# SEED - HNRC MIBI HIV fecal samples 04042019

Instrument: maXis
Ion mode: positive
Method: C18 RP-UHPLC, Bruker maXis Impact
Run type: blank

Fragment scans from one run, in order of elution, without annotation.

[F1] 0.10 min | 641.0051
127.044(19)  188.009(18)  393.863(18)  436.877(18)  602.019(100)  603.044(19)  604.014(18)  622.024(33)

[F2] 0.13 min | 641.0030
539.999(11)  602.025(100)  603.029(18)  622.030(16)

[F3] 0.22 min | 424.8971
82.943(6)  90.977(75)  158.965(15)  218.922(5)  220.934(100)  222.905(22)  224.907(6)  226.949(6)  240.918(30)  241.922(5)  262.897(6)  280.914(5)  288.921(24)  292.897(7)  308.912(6)  310.906(5)  348.898(6)  368.873(7)

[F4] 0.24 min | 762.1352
112.088(10)  141.114(100)  142.116(15)  143.127(6)

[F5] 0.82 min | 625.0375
393.971(2)  475.994(3)  477.990(4)  540.006(11)  558.018(4)  622.029(100)  623.032(21)

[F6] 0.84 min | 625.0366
393.971(2)  455.988(2)  475.993(2)  477.990(5)  540.006(12)  558.017(4)  622.028(100)  623.031(22)

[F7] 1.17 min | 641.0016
266.926(13)  275.973(13)  517.991(13)  602.025(100)  603.029(23)  622.032(27)

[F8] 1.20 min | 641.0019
499.144(11)  582.010(14)  602.021(100)  603.019(24)  604.036(8)  622.031(19)

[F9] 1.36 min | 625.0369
455.989(2)  475.994(2)  477.990(4)  540.006(11)  558.017(4)  622.029(100)  623.032(21)

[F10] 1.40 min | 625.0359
393.971(3)  455.987(2)  475.994(2)  477.990(4)  540.006(12)  558.017(4)  622.029(100)  623.032(22)

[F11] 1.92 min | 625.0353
393.971(2)  475.994(2)  477.990(4)  540.006(11)  558.016(3)  622.029(100)  623.032(21)

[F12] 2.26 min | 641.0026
455.994(15)  508.894(15)  602.018(100)  603.046(13)

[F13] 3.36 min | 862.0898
181.051(18)  241.069(100)  242.071(9)  622.017(4)  644.011(22)  674.909(3)

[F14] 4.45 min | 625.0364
393.972(2)  455.987(2)  475.994(3)  477.990(4)  540.007(12)  558.016(4)  622.029(100)  623.032(22)

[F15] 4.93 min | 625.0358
393.971(2)  455.988(2)  475.993(2)  477.990(4)  540.006(11)  558.014(4)  622.029(100)  623.031(22)

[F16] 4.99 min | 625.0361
393.972(3)  455.988(3)  475.993(2)  477.990(4)  540.006(12)  558.018(4)  622.029(100)  623.032(21)

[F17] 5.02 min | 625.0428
393.971(3)  455.987(2)  475.995(3)  477.989(4)  540.007(12)  541.009(2)  558.016(4)  622.029(100)  623.032(22)

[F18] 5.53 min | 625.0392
393.972(3)  455.988(2)  475.994(2)  477.990(5)  540.006(12)  541.010(2)  558.017(4)  622.029(100)  623.032(22)

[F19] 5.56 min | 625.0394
393.971(2)  475.993(2)  477.990(4)  540.007(11)  558.017(4)  622.029(100)  623.032(21)

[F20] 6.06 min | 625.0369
393.972(2)  455.987(2)  475.992(2)  477.990(5)  540.007(11)  558.017(4)  622.029(100)  623.032(21)

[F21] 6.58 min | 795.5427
87.044(4)  520.948(3)  795.546(100)

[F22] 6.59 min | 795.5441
90.978(3)  730.978(3)  795.544(100)

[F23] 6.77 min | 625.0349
393.970(3)  413.978(2)  455.991(2)  475.994(2)  477.990(4)  540.006(12)  558.016(4)  622.029(100)  623.032(23)

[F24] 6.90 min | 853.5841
135.005(4)  643.998(6)  853.580(100)

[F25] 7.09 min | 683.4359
582.798(2)  683.432(100)

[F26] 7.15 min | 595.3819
399.010(5)  595.382(100)

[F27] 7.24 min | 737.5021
135.004(3)  262.921(3)  330.924(3)  737.504(100)

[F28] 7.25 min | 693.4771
135.005(2)  492.832(4)  532.886(2)  693.475(100)

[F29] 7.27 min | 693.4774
342.903(4)  693.479(100)

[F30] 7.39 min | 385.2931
132.985(4)  149.015(4)  177.012(4)  195.001(5)  297.283(4)  324.327(100)  325.334(21)  326.336(8)  385.291(53)

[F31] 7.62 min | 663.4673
128.955(5)  663.466(100)

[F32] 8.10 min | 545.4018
262.921(4)  545.402(100)

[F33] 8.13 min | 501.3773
128.953(9)  143.013(5)  158.965(12)  442.218(5)  501.377(100)

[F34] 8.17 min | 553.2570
550.633(16)  551.287(5)  551.337(7)  553.256(100)

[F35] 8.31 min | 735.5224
681.271(4)  735.521(100)

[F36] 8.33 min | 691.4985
226.953(5)  337.032(3)  348.977(3)  437.211(3)  691.497(100)

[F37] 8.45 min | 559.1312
107.971(1)  128.955(2)  223.065(4)  224.067(1)  225.043(1)  226.061(2)  285.011(1)  287.008(3)  356.072(1)  358.066(1)  559.132(100)

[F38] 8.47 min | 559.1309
207.029(1)  223.066(1)  225.061(3)  226.045(2)  226.955(1)  242.851(1)  267.007(1)  281.055(1)  285.010(1)  299.065(2)  301.057(3)  357.072(2)  358.067(1)  372.094(1)  557.418(1)  559.129(100)

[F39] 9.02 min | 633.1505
163.001(2)  184.889(2)  223.067(3)  225.060(2)  266.995(2)  285.010(3)  286.013(1)  302.057(1)  356.077(2)  357.068(3)  359.027(3)  633.147(100)

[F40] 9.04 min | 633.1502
73.047(1)  223.064(2)  267.000(1)  281.050(1)  283.053(1)  285.016(1)  299.064(2)  300.065(1)  301.061(3)  355.073(3)  356.074(4)  357.069(2)  358.066(1)  360.026(1)  373.099(1)  431.082(1)  432.085(1)  633.149(100)

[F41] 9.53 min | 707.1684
90.978(2)  184.890(2)  225.035(2)  282.048(2)  284.814(1)  285.810(1)  299.062(2)  355.071(6)  356.070(4)  357.068(6)  357.142(1)  359.034(2)  371.110(1)  373.092(3)  431.084(2)  446.718(2)  705.482(2)  707.170(100)

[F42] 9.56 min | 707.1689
184.890(2)  223.064(1)  225.048(2)  227.040(2)  267.001(2)  269.002(2)  284.817(2)  297.085(1)  301.062(1)  341.017(2)  355.069(1)  356.070(2)  357.069(4)  359.024(2)  361.025(2)  362.030(1)  373.100(2)  707.170(100)

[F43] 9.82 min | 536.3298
184.887(8)  253.044(79)  281.295(10)  282.281(94)  283.280(14)  299.309(13)  309.105(80)  310.107(27)  318.796(10)  327.117(8)  363.788(14)  365.168(100)  366.169(18)  408.787(11)  421.229(35)  422.233(9)  453.793(15)  499.275(57)

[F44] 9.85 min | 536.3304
253.040(19)  281.297(20)  282.279(100)  283.285(21)  299.306(31)  300.309(7)  309.102(24)  318.798(13)  319.797(6)  337.806(5)  365.170(33)  366.170(10)  381.802(7)  383.182(7)  408.784(9)  426.796(11)  499.272(21)  534.357(7)

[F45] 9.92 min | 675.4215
157.092(2)  237.114(2)  263.129(2)  277.183(3)  279.118(2)  284.815(3)  342.769(3)  344.769(2)  410.772(2)  437.185(2)  587.552(6)  588.556(4)  675.425(100)

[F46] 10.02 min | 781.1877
223.063(7)  224.066(4)  281.054(4)  285.010(4)  299.064(8)  300.062(4)  301.060(4)  355.069(11)  356.071(8)  357.067(16)  358.070(4)  359.030(7)  361.025(4)  371.102(5)  373.098(4)  430.089(4)  431.084(4)  781.188(100)

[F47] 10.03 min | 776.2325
223.064(32)  224.062(8)  281.050(15)  285.010(13)  297.085(9)  299.063(47)  300.064(9)  341.019(12)  355.071(100)  356.071(27)  357.066(18)  359.030(31)  360.028(13)  371.102(38)  372.102(10)  429.087(24)  430.087(13)  445.123(8)

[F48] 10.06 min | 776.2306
190.901(15)  223.063(15)  281.050(11)  285.009(17)  299.064(41)  300.064(13)  355.071(100)  356.071(16)  357.066(20)  359.029(28)  360.028(17)  371.103(16)  372.104(17)  373.089(11)  429.090(13)  430.091(11)  431.081(12)  445.120(12)

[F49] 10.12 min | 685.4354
107.965(4)  190.903(11)  211.145(4)  267.116(3)  299.149(3)  323.151(3)  353.266(4)  359.035(4)  381.297(6)  683.328(4)  683.384(4)  683.432(10)  683.618(3)  685.436(100)

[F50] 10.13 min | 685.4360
115.964(3)  123.040(3)  190.899(7)  310.310(3)  373.089(3)  420.847(3)  437.191(3)  683.330(3)  683.443(7)  683.573(3)  685.435(100)

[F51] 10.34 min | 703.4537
190.901(4)  223.063(5)  225.042(5)  282.057(3)  285.011(7)  299.063(7)  341.018(4)  355.072(13)  356.069(4)  357.066(3)  359.028(6)  360.034(3)  371.100(6)  429.080(4)  437.193(4)  701.427(4)  701.546(6)  703.457(100)

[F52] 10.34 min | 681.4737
91.056(10)  115.962(8)  119.086(100)  120.090(18)  137.056(4)  151.071(4)  190.901(12)  193.082(5)  237.110(8)  385.034(5)  439.204(5)  495.261(4)  496.273(6)  551.324(8)  607.399(5)  678.465(7)  679.459(23)

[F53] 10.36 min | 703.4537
223.063(10)  285.009(5)  299.070(9)  355.068(35)  356.069(7)  357.069(13)  359.030(12)  371.097(13)  429.087(8)  430.088(6)  437.189(7)  438.198(5)  700.415(5)  700.476(6)  701.438(12)  701.543(5)  701.590(6)  703.452(100)

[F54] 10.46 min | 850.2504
223.064(23)  281.051(12)  285.010(15)  297.083(10)  299.063(32)  300.063(8)  341.018(11)  355.070(100)  356.071(34)  357.069(19)  359.029(30)  360.030(9)  371.101(39)  372.103(12)  373.094(8)  429.089(26)  430.089(10)  445.121(11)

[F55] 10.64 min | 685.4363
111.080(7)  117.958(4)  137.058(4)  151.035(5)  159.116(8)  181.085(5)  207.101(4)  208.873(4)  209.082(4)  211.144(6)  293.191(5)  307.157(7)  327.141(4)  349.159(4)  513.259(5)  683.348(5)  683.423(10)  685.435(100)

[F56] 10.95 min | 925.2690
223.064(20)  281.051(10)  285.010(14)  299.062(32)  341.018(13)  355.070(100)  356.072(44)  357.069(25)  359.029(36)  360.029(10)  371.102(48)  372.101(19)  373.096(11)  429.088(36)  430.090(18)  431.088(9)  445.120(16)  446.120(9)

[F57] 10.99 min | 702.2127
167.057(8)  223.063(54)  281.050(24)  285.009(26)  287.060(7)  298.079(9)  299.063(31)  300.065(11)  341.016(10)  342.021(8)  355.070(100)  356.074(33)  359.031(30)  360.022(11)  371.098(15)  372.108(16)  429.093(18)  430.087(11)

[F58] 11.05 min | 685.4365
109.102(5)  137.130(7)  153.052(4)  176.998(5)  181.085(4)  221.115(5)  223.094(6)  228.029(5)  269.139(4)  281.047(4)  353.194(5)  355.068(6)  367.202(5)  665.455(6)  683.277(6)  683.354(9)  683.430(7)  685.437(100)

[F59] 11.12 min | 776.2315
149.046(10)  223.063(34)  224.063(10)  225.046(13)  281.047(16)  282.054(11)  285.011(16)  299.061(37)  300.063(20)  341.017(15)  355.070(100)  356.069(33)  357.066(23)  359.028(33)  371.104(20)  429.085(24)  437.193(10)  773.622(10)

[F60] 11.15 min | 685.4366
115.963(11)  157.990(6)  179.996(6)  211.149(7)  237.111(6)  281.099(7)  329.153(7)  337.826(5)  339.138(6)  341.151(6)  359.030(8)  364.181(6)  423.034(6)  437.190(6)  531.956(6)  683.347(12)  683.423(5)  685.436(100)

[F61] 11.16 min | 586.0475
117.958(20)  133.979(9)  137.058(10)  169.085(10)  175.987(14)  181.079(9)  199.062(9)  219.137(9)  282.282(11)  316.867(9)  455.999(10)  475.999(19)  558.017(100)  559.016(14)  583.266(16)  584.288(9)  584.357(9)  586.044(37)

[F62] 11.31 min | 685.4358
553.333(1)  685.435(100)

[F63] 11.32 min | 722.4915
439.204(10)  440.206(3)  495.266(57)  496.270(18)  497.268(3)  551.329(69)  552.331(26)  553.333(5)  607.391(66)  608.394(22)  609.397(5)  663.453(42)  664.456(22)  665.462(6)  685.435(100)  686.436(19)

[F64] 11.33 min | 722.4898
439.203(12)  440.206(3)  495.266(55)  496.269(20)  497.271(4)  551.328(60)  552.331(21)  553.335(4)  607.391(51)  608.395(22)  609.399(4)  663.454(35)  664.456(18)  665.459(3)  685.435(100)  686.439(25)

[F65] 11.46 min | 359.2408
115.963(8)  117.961(10)  133.975(7)  149.018(6)  191.032(6)  245.052(5)  283.091(5)  357.201(9)  359.243(100)

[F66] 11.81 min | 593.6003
90.976(7)  115.967(6)  123.047(6)  132.989(10)  158.965(8)  209.080(6)  213.008(7)  226.949(5)  309.326(24)  310.311(100)  311.312(14)  327.340(24)  328.338(5)  343.126(5)  349.199(6)  386.983(5)  437.190(7)  591.405(14)

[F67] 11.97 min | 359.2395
90.977(11)  132.988(8)  189.010(4)  209.083(5)  222.974(5)  357.184(6)  359.239(100)

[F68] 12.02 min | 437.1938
80.948(4)  90.977(6)  107.966(5)  158.964(5)  169.049(4)  170.966(4)  173.016(4)  179.069(4)  184.889(10)  185.890(5)  187.036(4)  193.085(5)  197.078(3)  267.115(3)  301.002(4)  303.117(5)  349.200(4)  437.193(100)

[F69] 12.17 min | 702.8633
90.977(9)  158.964(24)  200.951(2)  226.951(100)  227.959(3)  280.897(3)  291.908(3)  294.938(5)  362.855(2)  362.924(19)  430.909(4)  644.046(3)

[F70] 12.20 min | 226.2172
98.962(13)  99.970(9)  114.956(30)  115.964(19)  116.952(13)  116.972(100)  117.979(30)  118.967(38)  119.975(12)  124.087(9)  126.968(28)  127.974(7)  128.963(6)  132.965(12)  143.959(8)  148.962(12)  161.969(11)  184.207(27)
